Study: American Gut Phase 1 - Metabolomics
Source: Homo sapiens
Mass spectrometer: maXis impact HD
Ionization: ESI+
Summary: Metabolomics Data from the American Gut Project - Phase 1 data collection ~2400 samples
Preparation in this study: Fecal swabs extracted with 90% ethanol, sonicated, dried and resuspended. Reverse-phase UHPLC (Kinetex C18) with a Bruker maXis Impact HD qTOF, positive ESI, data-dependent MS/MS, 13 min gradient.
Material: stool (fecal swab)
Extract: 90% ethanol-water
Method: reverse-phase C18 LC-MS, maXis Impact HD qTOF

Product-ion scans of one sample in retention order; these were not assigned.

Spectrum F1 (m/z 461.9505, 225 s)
80.0540	14,
87.0420	10,
89.0587	72,
90.0627	7,
102.0667	27,
107.0693	4,
111.0720	7,
117.0880	4,
124.0807	29,
131.0701	4,
133.0855	100,
134.0885	9,
144.0778	4,
146.0932	25,
155.0987	39,
166.0902	9,
168.1090	5,
177.1124	57,
178.1157	6,
190.1200	8,
199.1289	9,
221.1356	14

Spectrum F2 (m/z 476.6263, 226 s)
80.0538	19,
87.0438	11,
89.0584	70,
102.0669	29,
111.0732	7,
124.0803	29,
131.0690	6,
133.0852	100,
134.0878	6,
144.0766	6,
146.0938	19,
155.0983	23,
164.1038	5,
166.0890	6,
168.1084	15,
175.0897	5,
177.1115	69,
178.1142	8,
188.1022	7,
199.1265	16,
221.1384	20,
265.1643	5

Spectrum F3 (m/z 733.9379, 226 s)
89.0598	34,
124.0792	7,
125.0559	7,
133.0839	21,
144.0767	8,
177.1140	23,
188.1053	7,
220.9707	7,
221.1387	8,
243.1512	9,
265.1696	9,
276.1607	9,
342.1983	8,
422.2491	9,
515.8320	8,
725.4326	25,
725.9315	9,
726.4296	14,
731.4717	23,
731.9570	25,
732.4359	10,
733.9382	100

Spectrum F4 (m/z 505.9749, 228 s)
80.0534	15,
87.0423	11,
89.0585	83,
102.0665	26,
111.0701	4,
117.0906	6,
124.0809	30,
133.0855	100,
144.0764	4,
146.0928	21,
155.0974	31,
166.0911	11,
168.1070	8,
175.0934	5,
177.1115	69,
188.1035	5,
190.1182	4,
199.1255	17,
210.1190	5,
221.1394	20,
243.1496	6,
265.1638	7

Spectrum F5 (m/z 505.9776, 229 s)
80.0532	16,
87.0429	4,
89.0587	84,
102.0661	23,
124.0806	27,
131.0714	6,
133.0853	100,
134.0887	10,
142.0896	4,
146.0936	22,
155.1002	24,
166.0914	7,
168.1077	7,
175.0932	6,
177.1115	46,
199.1259	19,
221.1389	19,
232.1317	4,
243.1537	8,
265.1646	9,
276.1515	4,
327.2035	4

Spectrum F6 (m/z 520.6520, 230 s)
80.0531	12,
87.0428	19,
89.0582	81,
102.0667	19,
111.0720	4,
124.0799	26,
131.0684	6,
133.0852	100,
134.0877	6,
142.0918	5,
144.0790	4,
146.0954	14,
155.0993	21,
168.1045	6,
177.1116	38,
178.1171	5,
188.1036	4,
195.0886	4,
199.1250	19,
219.1256	4,
221.1409	12,
265.1506	4

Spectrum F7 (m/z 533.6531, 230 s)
80.0532	16,
87.0425	20,
89.0586	100,
102.0667	24,
117.0909	10,
124.0803	21,
133.0856	77,
144.0754	14,
146.0952	19,
155.0979	13,
166.0887	33,
168.1070	10,
175.0969	13,
177.1120	63,
188.1058	11,
199.1256	28,
210.1151	9,
221.1409	31,
232.1316	11,
243.1497	12,
254.1401	8,
481.2522	8

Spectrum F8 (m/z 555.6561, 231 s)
89.0583	43,
90.0655	9,
131.0692	11,
133.0843	61,
134.0864	10,
144.0760	11,
146.0945	17,
166.0894	26,
177.1094	19,
188.1026	21,
210.1163	12,
215.1276	100,
221.1377	17,
232.1304	13,
243.1530	11,
259.1543	17,
265.1424	13,
265.1653	8,
303.1784	21,
523.3185	13,
541.3232	32,
549.9752	9

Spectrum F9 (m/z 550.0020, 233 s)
80.0540	22,
87.0428	20,
89.0585	89,
102.0669	30,
111.0736	9,
124.0793	35,
133.0840	100,
134.0879	9,
144.0773	11,
146.0898	14,
155.0997	30,
164.1064	10,
168.1070	17,
175.0891	7,
177.1109	82,
188.1026	8,
199.1246	28,
212.1324	8,
221.1384	34,
243.1509	18,
287.1803	6,
547.3166	8

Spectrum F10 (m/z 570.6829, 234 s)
87.0426	15,
89.0590	100,
117.0884	13,
133.0857	88,
146.0948	8,
155.0981	21,
166.0875	25,
168.1062	10,
175.0959	15,
177.1136	57,
188.1038	26,
199.1254	20,
219.1189	7,
221.1502	11,
232.1282	14,
243.1342	12,
265.1631	9,
301.8412	9,
309.1869	9,
481.2523	12,
525.2808	8,
564.6764	10

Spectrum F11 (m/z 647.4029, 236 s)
89.0582	18,
115.0716	6,
133.0850	15,
169.0581	2,
177.1102	7,
198.1261	3,
215.1279	100,
216.1311	13,
259.1548	12,
276.1536	3,
303.1811	5,
347.2083	3,
348.2112	5,
396.2284	2,
449.2142	2,
463.2509	4,
525.2970	3,
611.3624	13,
612.3679	3,
629.3783	17,
645.3996	3,
647.4019	26

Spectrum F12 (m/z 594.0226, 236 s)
87.0419	18,
89.0586	100,
102.0658	13,
124.0790	28,
133.0843	98,
144.0747	11,
146.0929	17,
155.0993	53,
166.0884	22,
168.1046	14,
175.0943	8,
177.1112	57,
188.1024	7,
190.1246	6,
191.1215	5,
199.1254	27,
221.1379	41,
232.1303	7,
243.1504	19,
265.1635	9,
279.8188	9,
591.3223	9

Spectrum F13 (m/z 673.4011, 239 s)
90.0577	10,
125.0955	10,
133.0884	25,
134.0924	9,
142.0925	9,
148.0898	9,
166.0795	10,
215.1274	100,
216.1343	15,
221.1328	10,
257.0878	8,
347.2039	14,
353.2240	10,
375.2312	9,
391.2373	15,
394.2204	9,
479.2890	17,
493.7702	10,
655.3918	24,
656.3967	12,
667.3743	9,
673.4061	52

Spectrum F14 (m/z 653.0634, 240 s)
80.0527	12,
89.0584	46,
113.0521	7,
117.0891	7,
124.0613	7,
124.0773	9,
133.0859	100,
155.0977	29,
157.0896	6,
177.1107	34,
188.1125	9,
210.1099	7,
221.1369	28,
243.1538	7,
253.0947	8,
265.1640	14,
295.1371	10,
299.1814	7,
320.1824	12,
321.0935	8,
601.0319	7,
651.3532	16

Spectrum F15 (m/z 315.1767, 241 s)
79.0535	8,
131.0823	10,
135.0798	6,
149.0531	6,
156.0149	10,
161.0201	11,
168.0665	5,
174.0894	7,
191.1335	4,
199.1506	6,
204.9265	8,
214.0850	5,
221.1849	6,
233.0622	6,
244.3077	4,
267.1530	8,
278.9522	5,
313.1407	11,
315.1814	100

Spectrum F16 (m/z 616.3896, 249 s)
89.0558	55,
124.0803	53,
133.0855	41,
166.0874	29,
177.1116	57,
180.1043	35,
182.9700	23,
185.9483	39,
229.1475	59,
243.9387	51,
244.9290	31,
245.9367	100,
246.9236	22,
252.9313	23,
268.9243	25,
289.9462	27,
298.1723	22,
393.9664	28,
558.0156	40,
602.6754	23,
614.3235	23,
616.3952	53

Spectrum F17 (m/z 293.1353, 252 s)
81.0660	5,
85.0620	7,
99.0844	8,
123.0796	6,
131.0860	5,
141.1267	6,
147.1153	6,
151.1103	6,
155.1346	5,
186.1388	5,
212.0976	9,
220.1053	6,
230.2323	5,
233.0112	6,
233.1117	24,
234.1288	5,
236.0317	5,
252.0080	8,
262.0573	5,
277.2117	8,
278.2259	5,
293.1382	100

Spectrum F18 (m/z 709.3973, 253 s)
175.0948	9,
177.1115	13,
188.1077	7,
223.1131	6,
229.1453	18,
332.2102	8,
338.2646	6,
351.1836	7,
389.1517	8,
429.2324	7,
429.8164	6,
488.6682	8,
579.1011	6,
582.3801	8,
652.0595	6,
664.2743	6,
670.8938	6,
686.0091	7,
706.2063	7,
706.3590	8,
707.3850	6,
709.3986	100

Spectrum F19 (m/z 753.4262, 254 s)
81.0686	8,
83.0513	10,
177.1104	8,
209.1591	10,
285.0623	7,
301.0775	10,
407.2420	8,
414.0669	9,
437.1775	9,
473.0876	7,
512.1180	10,
522.3154	9,
544.6941	15,
616.8941	8,
650.6826	9,
669.3342	8,
693.7606	8,
695.4390	8,
715.5809	11,
747.3731	8,
751.3997	8,
753.4181	100

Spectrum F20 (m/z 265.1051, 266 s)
109.0989	6,
117.0682	3,
117.0910	3,
118.9156	4,
130.0695	3,
146.1677	5,
152.0296	3,
204.8848	5,
224.1562	4,
237.2825	7,
241.1352	4,
250.2122	5,
262.7504	4,
263.2446	17,
265.1041	100

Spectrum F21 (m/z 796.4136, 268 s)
101.1061	15,
133.0867	13,
143.1055	23,
173.1002	9,
285.0543	11,
354.1102	12,
380.1212	15,
397.1536	67,
398.1563	53,
399.1522	9,
415.1579	69,
416.1596	25,
429.1127	22,
473.1508	9,
481.2141	11,
603.1190	10,
764.3932	99,
765.3904	100,
766.3884	11,
793.4134	12,
794.5110	28,
796.4094	25

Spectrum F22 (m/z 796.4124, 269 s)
98.0826	10,
99.0925	9,
101.1057	11,
143.1058	16,
297.0518	12,
299.0643	8,
333.2069	8,
397.1533	38,
398.1581	32,
399.1660	15,
415.1609	66,
416.1667	20,
481.2184	9,
699.3178	7,
746.3849	10,
763.3790	8,
764.3897	100,
765.3861	46,
766.3813	12,
767.3806	7,
794.5117	21,
796.4124	8

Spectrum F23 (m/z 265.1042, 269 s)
145.1012	6,
161.1288	7,
189.1007	10,
193.0833	8,
207.1906	6,
214.1650	5,
216.2236	5,
223.9605	7,
237.9390	13,
240.8611	9,
252.1370	6,
265.1051	100

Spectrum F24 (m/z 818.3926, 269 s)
193.0528	7,
310.0248	7,
322.0548	10,
374.0381	9,
378.2359	7,
390.2141	8,
408.1349	10,
411.0872	9,
419.1268	11,
420.1406	32,
420.6809	7,
421.1340	11,
429.1225	18,
493.1852	8,
530.2222	7,
619.2476	7,
715.4492	7,
758.7379	7,
799.3514	8,
800.3544	12,
816.3710	31,
818.3973	100

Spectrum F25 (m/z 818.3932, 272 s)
87.0465	7,
98.0801	8,
119.0844	10,
148.0991	7,
161.0964	9,
235.0553	9,
267.8470	8,
287.1399	8,
308.2144	7,
323.2482	10,
346.2089	8,
417.1553	11,
420.1430	21,
420.2343	9,
421.1461	16,
422.2527	14,
463.1497	13,
575.1996	8,
717.8858	9,
814.4770	10,
816.3750	10,
818.3928	100

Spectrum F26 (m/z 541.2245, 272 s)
113.0592	9,
133.0844	12,
147.0217	9,
174.1600	10,
202.1303	11,
209.0630	11,
232.1328	9,
277.2264	12,
301.1357	12,
302.1433	9,
361.1056	9,
361.1564	10,
389.2162	10,
421.1915	15,
477.0092	14,
483.2120	13,
489.3357	10,
508.2447	9,
529.2585	11,
536.3238	9,
539.2091	24,
541.2275	100

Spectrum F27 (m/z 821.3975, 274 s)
179.1083	14,
219.2642	9,
260.1165	9,
265.2012	10,
272.2787	9,
307.0723	8,
322.0514	14,
329.1470	10,
362.1866	8,
397.1534	23,
420.1422	25,
421.1356	10,
463.1667	10,
468.2739	11,
624.3329	11,
729.3342	10,
789.3751	46,
790.3788	23,
818.3871	100,
818.5024	9,
819.3902	53,
821.3937	52

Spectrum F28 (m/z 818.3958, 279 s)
98.0813	14,
99.0888	12,
199.1495	4,
320.0413	4,
378.2247	5,
397.1467	12,
398.1665	6,
420.1379	20,
422.2502	7,
425.6752	4,
463.1483	5,
652.7067	4,
660.6990	4,
667.2983	4,
699.4382	4,
762.5767	5,
783.3691	5,
789.3677	13,
790.3753	4,
814.4041	5,
815.3625	6,
818.3926	100

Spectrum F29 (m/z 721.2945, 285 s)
89.0607	4,
177.1102	4,
190.0840	12,
197.1172	3,
218.1140	2,
225.1826	4,
248.1198	6,
271.1663	3,
276.1564	3,
306.1747	6,
323.0388	31,
324.0455	4,
325.0492	2,
366.0548	3,
367.0834	2,
379.2250	4,
390.2238	2,
422.2600	3,
466.1178	3,
719.2810	12,
719.4938	4,
721.2956	100

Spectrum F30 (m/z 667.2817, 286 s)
95.0485	18,
96.0880	12,
97.0638	12,
137.1030	14,
138.0897	14,
151.0728	60,
153.0910	15,
163.1091	13,
209.1192	23,
226.1430	21,
272.0540	20,
273.0619	18,
300.0480	100,
301.0546	46,
318.0576	67,
333.2056	20,
350.2296	38,
384.1068	21,
384.7668	13,
609.2584	16,
649.2755	12,
667.2845	44

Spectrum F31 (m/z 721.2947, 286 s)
161.0821	1,
190.0838	4,
191.0890	1,
197.1146	1,
218.1136	1,
248.1261	5,
249.1282	1,
306.1670	4,
318.2032	1,
322.0283	1,
323.0399	20,
324.0414	3,
334.2003	2,
366.0605	2,
378.2245	4,
379.2293	1,
390.2268	1,
420.2376	1,
421.2405	1,
422.2523	4,
496.1597	1,
721.2947	100

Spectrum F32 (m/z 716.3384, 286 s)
151.0738	31,
153.0898	9,
179.1036	10,
190.0832	20,
248.1268	24,
272.0535	10,
273.0641	9,
300.0503	66,
301.0557	49,
306.1699	14,
315.1931	8,
318.0612	29,
323.0389	100,
332.2278	9,
350.2331	36,
366.0567	14,
378.2250	17,
384.1075	20,
390.2262	13,
422.2519	12,
667.2859	64,
668.2897	21

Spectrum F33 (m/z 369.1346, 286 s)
95.0861	13,
161.0953	8,
197.0427	11,
201.1278	10,
205.0593	8,
206.0482	8,
219.1006	14,
224.0574	14,
243.0755	10,
253.0682	20,
254.0632	19,
257.9142	9,
263.0656	22,
275.0643	13,
283.0829	23,
304.0777	23,
312.9850	8,
326.1193	22,
333.1047	27,
334.1112	12,
358.0241	8,
369.1324	100

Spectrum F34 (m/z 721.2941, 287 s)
161.0809	1,
190.0831	3,
197.1150	1,
218.1150	1,
248.1251	4,
300.0526	1,
306.1691	3,
318.2025	1,
322.0337	1,
323.0404	19,
324.0437	3,
334.1982	1,
346.2010	1,
366.0575	1,
378.2251	3,
388.2129	1,
390.2250	1,
420.2356	1,
422.2514	2,
582.1937	1,
718.7906	1,
721.2947	100

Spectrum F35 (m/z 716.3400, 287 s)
95.0480	15,
151.0751	40,
153.0918	12,
190.0847	32,
209.1152	13,
226.1440	15,
248.1260	31,
273.0624	20,
300.0499	52,
301.0559	45,
302.0591	11,
306.1684	15,
318.0598	39,
323.0400	100,
324.0400	10,
333.2100	11,
350.2335	53,
378.2272	20,
384.1063	22,
422.2549	10,
667.2897	71,
668.2917	25

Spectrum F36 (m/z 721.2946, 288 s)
161.0828	1,
190.0826	3,
248.1265	5,
249.1298	1,
301.0540	1,
306.1673	4,
318.1997	1,
322.0359	1,
323.0395	18,
324.0435	3,
325.0420	1,
334.2046	1,
351.2419	1,
366.0591	2,
367.0560	1,
378.2259	4,
390.2276	2,
420.2369	1,
422.2525	2,
496.1543	1,
635.2571	1,
721.2943	100

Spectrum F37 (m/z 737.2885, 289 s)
144.0766	5,
171.1376	6,
184.1112	5,
190.0804	6,
219.1338	5,
245.1525	4,
248.1282	12,
295.0345	6,
309.2574	5,
321.0236	15,
322.0031	5,
323.0352	5,
339.0349	9,
350.2393	6,
372.2116	6,
701.2748	11,
703.3970	5,
719.2825	15,
720.2881	8,
721.2633	5,
735.4389	5,
737.2852	100

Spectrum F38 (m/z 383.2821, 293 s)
171.1377	100,
172.1413	15,
365.2549	8

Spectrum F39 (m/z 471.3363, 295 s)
89.0584	3,
133.0843	2,
171.1377	100,
172.1417	11,
453.3052	16,
454.3091	5,
471.3377	3

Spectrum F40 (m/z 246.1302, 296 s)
119.0028	13,
124.0880	25,
151.0287	6,
163.0296	24,
171.1361	31,
177.0490	11,
182.0639	6,
183.0766	36,
189.0406	8,
203.0827	5,
208.0625	7,
225.0523	6,
227.0960	11,
233.0542	8,
246.1322	100

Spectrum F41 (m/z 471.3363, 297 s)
89.0587	4,
133.0863	2,
171.1376	100,
172.1424	11,
453.3054	17,
454.3108	5,
471.3369	3

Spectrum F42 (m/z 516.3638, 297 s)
89.0589	4,
133.0850	5,
171.1378	100,
172.1410	12,
177.1113	2,
497.3324	18,
498.3367	5,
514.3581	22

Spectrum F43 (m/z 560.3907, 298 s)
89.0587	4,
133.0852	5,
171.1377	100,
172.1411	13,
177.1117	3,
541.3589	20,
542.3625	6,
558.3848	43,
560.3904	2

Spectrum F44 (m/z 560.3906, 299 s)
89.0587	5,
133.0854	6,
171.1376	100,
172.1409	10,
177.1118	2,
303.2175	2,
541.3584	20,
542.3614	6,
558.3844	41,
560.3898	2

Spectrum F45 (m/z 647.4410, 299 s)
89.0591	6,
133.0856	7,
171.1377	100,
172.1407	11,
177.1095	2,
629.4119	10,
630.4191	4,
647.4404	20

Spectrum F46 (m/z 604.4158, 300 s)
89.0590	7,
133.0851	8,
171.1378	100,
172.1408	11,
177.1109	3,
585.3855	19,
586.3884	7,
602.4113	57,
604.4181	4

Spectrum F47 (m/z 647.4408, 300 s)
89.0586	7,
133.0849	7,
171.1377	100,
172.1405	10,
177.1116	3,
629.4106	12,
630.4143	4,
647.4399	21

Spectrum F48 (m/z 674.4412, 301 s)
89.0587	6,
133.0846	9,
171.1377	100,
172.1411	11,
177.1117	5,
221.1381	2,
303.2169	3,
674.4417	4

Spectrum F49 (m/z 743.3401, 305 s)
171.1374	75,
274.0315	12,
298.0344	44,
299.0428	54,
300.0485	16,
316.0436	58,
334.0568	29,
335.0612	15,
344.0801	55,
345.0912	21,
346.0873	40,
362.0883	100,
363.0868	29,
428.1298	12,
610.3464	12,
681.6873	14,
704.4454	12,
711.3179	72,
712.3159	27,
739.4414	56,
740.4504	51,
741.4448	19

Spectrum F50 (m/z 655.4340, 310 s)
98.9845	18,
147.1186	21,
149.1330	28,
171.1179	12,
178.1187	10,
221.1476	11,
307.2367	13,
325.2528	53,
326.2521	13,
327.2176	15,
329.1956	23,
343.1303	37,
344.1310	11,
353.2436	22,
357.1476	29,
371.2605	100,
372.2670	28,
389.2701	56,
594.2585	11,
595.2659	19,
652.2902	14,
655.4373	23

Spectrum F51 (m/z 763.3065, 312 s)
87.0426	7,
93.0640	6,
166.0924	6,
190.0816	9,
300.0509	10,
301.0559	8,
302.0576	8,
316.2599	6,
318.2020	28,
319.2089	8,
323.0424	40,
357.1516	7,
360.2205	6,
366.0551	7,
404.2455	13,
405.1317	7,
444.1545	6,
464.2563	17,
564.1699	6,
703.2884	14,
761.3701	7,
763.3089	100

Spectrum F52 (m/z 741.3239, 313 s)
107.0850	6,
123.0831	5,
135.0803	7,
138.0900	9,
151.0735	7,
153.0897	6,
179.1041	6,
230.0397	6,
244.0535	6,
272.0582	9,
273.0442	8,
297.1813	5,
300.0518	100,
301.0537	24,
302.0658	16,
405.1674	7,
424.1446	7,
691.2907	6,
709.2932	36,
710.2935	19,
739.3132	9,
741.3319	8

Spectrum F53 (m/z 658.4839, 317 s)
87.8820	8,
89.0583	9,
99.0788	9,
115.0733	13,
117.0898	100,
118.0947	8,
175.1321	95,
176.1294	6,
177.1122	15,
185.1532	15,
187.1187	7,
197.1530	8,
233.1738	58,
234.1737	8,
291.2142	32,
297.1862	7,
349.2564	17,
350.2311	7,
483.3519	7,
655.2812	12,
655.3319	21,
658.4769	10

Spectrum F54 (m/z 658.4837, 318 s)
99.0815	7,
115.0732	10,
117.0920	100,
133.0830	11,
147.1194	7,
175.1309	54,
185.1510	34,
233.1752	27,
234.1785	7,
250.0760	7,
269.2042	7,
291.2230	18,
311.1908	7,
335.1538	7,
349.1577	8,
349.2574	16,
416.2542	8,
422.2310	9,
509.2471	7,
655.2912	9,
655.3297	21,
656.2897	9

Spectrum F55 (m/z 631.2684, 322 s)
95.0488	15,
133.0819	13,
143.0860	17,
221.1459	19,
271.1671	42,
315.2365	23,
349.0863	19,
363.0982	15,
364.1059	25,
374.0820	18,
375.0953	57,
393.1113	15,
404.1420	16,
421.1348	14,
513.2699	14,
531.2068	14,
558.3027	14,
571.2818	13,
573.3229	13,
628.4334	13,
629.3434	15,
631.2662	100

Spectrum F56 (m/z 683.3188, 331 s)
95.0489	6,
177.1105	7,
185.1361	7,
259.0464	8,
284.0584	13,
285.0595	6,
286.0722	7,
302.0678	9,
332.2264	8,
357.1454	13,
358.1529	6,
371.1646	19,
469.1627	6,
561.2677	6,
621.2822	6,
633.2852	23,
634.2916	5,
651.2905	100,
652.2939	47,
653.2966	13,
681.3115	19,
683.3249	16

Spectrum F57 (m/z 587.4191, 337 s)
89.0586	4,
133.0849	5,
199.1690	100,
200.1727	14,
569.3903	17,
570.3936	6,
587.4185	13

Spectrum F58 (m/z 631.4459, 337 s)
89.0587	5,
133.0853	6,
177.1108	3,
199.1691	100,
200.1719	12,
613.4165	14,
614.4199	5,
631.4462	18

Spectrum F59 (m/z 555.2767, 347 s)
79.0552	6,
89.0651	6,
133.0956	6,
135.0941	6,
159.1180	6,
161.1316	10,
175.1036	6,
177.1086	10,
199.1283	6,
200.0995	5,
221.1429	8,
230.1211	6,
271.2026	7,
305.1671	6,
337.1647	10,
432.0630	5,
474.3180	6,
495.2643	15,
496.2527	6,
552.2977	6,
553.3049	14,
555.2787	100

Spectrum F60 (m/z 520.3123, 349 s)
81.0682	19,
93.0705	22,
95.0874	21,
119.0830	31,
121.0986	21,
133.0985	33,
135.1194	22,
147.1150	36,
175.1442	24,
177.1121	19,
203.1801	100,
263.2008	27,
265.1723	19,
323.2242	68,
383.2397	71,
384.2359	19,
403.2487	35,
441.2870	23,
443.2639	96,
444.2715	39,
518.3195	22,
520.3197	60

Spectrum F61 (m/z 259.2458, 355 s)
85.0933	2,
90.0535	2,
124.0753	3,
179.1069	3,
184.1673	3,
196.0640	3,
212.2358	10,
214.2160	3,
230.2483	100,
230.8580	2,
231.2500	12,
232.2517	3,
240.2315	54,
241.2376	5,
243.1588	3,
245.8656	4,
257.2301	2,
259.2463	55

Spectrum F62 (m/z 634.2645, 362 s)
89.0584	47,
95.0482	56,
97.0637	22,
123.0790	24,
133.0841	40,
151.0741	100,
177.1098	42,
179.1056	34,
209.1220	20,
210.1166	18,
211.1344	31,
219.1210	17,
221.1412	20,
271.1677	16,
297.1842	16,
315.1968	23,
331.1853	19,
333.1904	17,
352.0894	16,
378.1350	17,
406.1330	32,
632.3836	18

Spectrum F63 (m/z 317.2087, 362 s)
109.0999	9,
135.0753	6,
155.8463	9,
179.0013	12,
179.1202	9,
221.1103	6,
223.2043	10,
253.7788	10,
254.2513	79,
255.2420	23,
256.2613	7,
270.2770	19,
271.2720	11,
274.2752	15,
275.2725	9,
300.2870	7,
317.2067	100
